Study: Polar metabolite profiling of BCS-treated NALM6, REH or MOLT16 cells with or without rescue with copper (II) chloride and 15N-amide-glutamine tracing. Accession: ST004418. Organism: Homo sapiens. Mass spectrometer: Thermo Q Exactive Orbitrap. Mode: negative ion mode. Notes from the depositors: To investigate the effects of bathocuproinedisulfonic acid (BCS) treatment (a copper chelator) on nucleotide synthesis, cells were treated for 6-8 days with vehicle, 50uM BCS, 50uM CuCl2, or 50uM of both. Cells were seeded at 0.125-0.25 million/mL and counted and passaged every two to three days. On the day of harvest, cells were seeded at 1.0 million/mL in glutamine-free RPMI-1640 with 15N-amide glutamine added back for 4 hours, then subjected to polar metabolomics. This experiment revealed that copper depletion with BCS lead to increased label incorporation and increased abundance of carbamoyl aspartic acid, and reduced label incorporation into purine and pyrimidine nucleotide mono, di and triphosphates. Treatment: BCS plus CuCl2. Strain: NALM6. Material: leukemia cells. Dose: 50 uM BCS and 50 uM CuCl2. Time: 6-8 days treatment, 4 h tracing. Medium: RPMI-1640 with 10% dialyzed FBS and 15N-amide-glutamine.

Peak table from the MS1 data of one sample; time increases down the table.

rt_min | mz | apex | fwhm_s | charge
19.13 | 866.719 | 3.2e5 | 16 | -
19.13 | 408.884 | 2.8e5 | 12 | -
19.13 | 440.829 | 2.3e5 | 23 | -
19.13 | 567.831 | 2.2e5 | 10 | -
19.13 | 386.881 | 2.1e5 | 3 | -
19.13 | 601.806 | 2.1e5 | 7 | -
19.13 | 83.726 | 2.1e5 | 26 | -
19.13 | 334.924 | 2.1e5 | 19 | -
19.13 | 82.087 | 1.9e5 | 6 | -
19.13 | 70.312 | 1.5e5 | 19 | -
19.15 | 526.829 | 1.6e6 | 23 | -
19.15 | 334.880 | 4.9e5 | 22 | -
19.15 | 440.836 | 1.3e5 | 22 | -
19.15 | 272.922 | 2.0e6 | 7 | -
19.15 | 296.908 | 1.7e6 | 28 | -
19.15 | 758.754 | 1.1e6 | 25 | 1
19.15 | 789.404 | 1.1e6 | 30 | -
19.15 | 190.956 | 8.7e5 | 32 | -
19.15 | 772.246 | 8.4e5 | 23 | -
19.15 | 286.891 | 5.1e5 | 25 | -
19.15 | 150.964 | 4.1e5 | 32 | -
19.15 | 228.948 | 4.1e5 | 17 | -
19.15 | 754.417 | 3.6e5 | 14 | -
19.15 | 243.980 | 3.2e5 | 19 | -
19.15 | 246.943 | 2.8e5 | 13 | -
19.15 | 400.833 | 2.6e5 | 19 | -
19.15 | 401.079 | 2.6e5 | 13 | -
19.15 | 294.882 | 2.6e5 | 12 | -
19.15 | 335.058 | 2.5e5 | 14 | -
19.15 | 295.037 | 2.4e5 | 13 | -
19.15 | 73.978 | 2.1e5 | 6 | -
19.15 | 76.200 | 2.1e5 | 4 | -
19.15 | 91.638 | 2.1e5 | 29 | -
19.15 | 165.021 | 2.0e5 | 12 | -
19.15 | 417.862 | 1.8e5 | 10 | -
19.15 | 399.884 | 1.5e5 | 3 | -
19.15 | 313.918 | 1.5e5 | 9 | -
19.15 | 667.284 | 1.4e5 | 7 | -
19.15 | 400.818 | 1.3e5 | 7 | -
19.15 | 294.872 | 1.2e5 | 6 | -
19.17 | 270.929 | 5.8e5 | 25 | -
19.17 | 283.265 | 4.2e5 | 5 | -
19.17 | 527.331 | 2.6e5 | 18 | -
19.17 | 256.237 | 1.6e5 | 6 | -
19.17 | 440.887 | 1.3e5 | 6 | -
19.18 | 230.937 | 2.2e6 | 30 | -
19.18 | 402.872 | 1.9e6 | 26 | -
19.18 | 277.925 | 1.1e6 | 26 | -
19.18 | 767.414 | 1.0e6 | 23 | -
19.18 | 970.683 | 8.4e5 | 23 | -
19.18 | 826.731 | 6.6e5 | 23 | -
19.18 | 580.313 | 6.5e5 | 17 | 2
19.18 | 163.016 | 6.1e5 | 13 | -
19.18 | 719.095 | 4.4e5 | 6 | -
19.18 | 228.916 | 3.4e5 | 6 | -
19.18 | 306.922 | 3.3e5 | 6 | -
19.18 | 103.414 | 2.6e5 | 6 | -
19.18 | 855.727 | 2.6e5 | 6 | -
19.18 | 123.005 | 2.5e5 | 26 | -
19.18 | 315.903 | 2.4e5 | 12 | -
19.18 | 384.876 | 2.2e5 | 6 | -
19.18 | 268.940 | 1.9e5 | 12 | -
19.18 | 400.660 | 1.7e5 | 9 | -
19.18 | 383.889 | 1.6e5 | 6 | -
19.18 | 293.920 | 1.5e5 | 4 | -
19.18 | 269.043 | 1.3e5 | 14 | -
19.18 | 586.819 | 1.2e5 | 22 | -
19.20 | 478.858 | 1.3e5 | 19 | -
19.20 | 732.092 | 8.8e5 | 25 | -
19.20 | 269.928 | 8.8e5 | 29 | -
19.20 | 228.942 | 8.7e5 | 23 | -
19.20 | 167.962 | 4.5e5 | 41 | -
19.20 | 122.974 | 3.8e5 | 15 | -
19.20 | 438.866 | 2.4e5 | 17 | -
19.20 | 225.969 | 2.2e5 | 23 | -
19.20 | 305.920 | 1.9e5 | 16 | -
19.20 | 253.928 | 1.6e5 | 10 | -
19.20 | 419.867 | 1.5e5 | 7 | -
19.20 | 242.946 | 1.4e5 | 10 | -
19.20 | 441.105 | 1.2e5 | 12 | -
19.20 | 434.856 | 1.2e5 | 17 | -
19.22 | 802.738 | 1.3e6 | 29 | -
19.22 | 124.973 | 5.6e5 | 38 | -
19.22 | 845.224 | 4.9e5 | 26 | 2
19.22 | 789.739 | 4.8e5 | 7 | -
19.22 | 825.060 | 4.5e5 | 22 | -
19.22 | 228.917 | 2.7e5 | 9 | -
19.22 | 122.933 | 2.5e5 | 17 | -
19.22 | 122.973 | 2.1e5 | 12 | -
19.22 | 388.888 | 1.6e5 | 3 | -
19.22 | 171.140 | 1.6e5 | 7 | -
19.25 | 162.906 | 5.3e5 | 15 | -
19.25 | 228.841 | 4.7e5 | 10 | -
19.25 | 162.971 | 4.1e5 | 16 | -
19.25 | 931.192 | 3.1e5 | 12 | -
19.25 | 266.930 | 3.1e5 | 35 | -
19.25 | 229.022 | 2.7e5 | 3 | -
19.25 | 294.770 | 2.4e5 | 12 | -
19.25 | 334.734 | 2.0e5 | 13 | -
19.25 | 369.386 | 1.8e5 | 4 | -
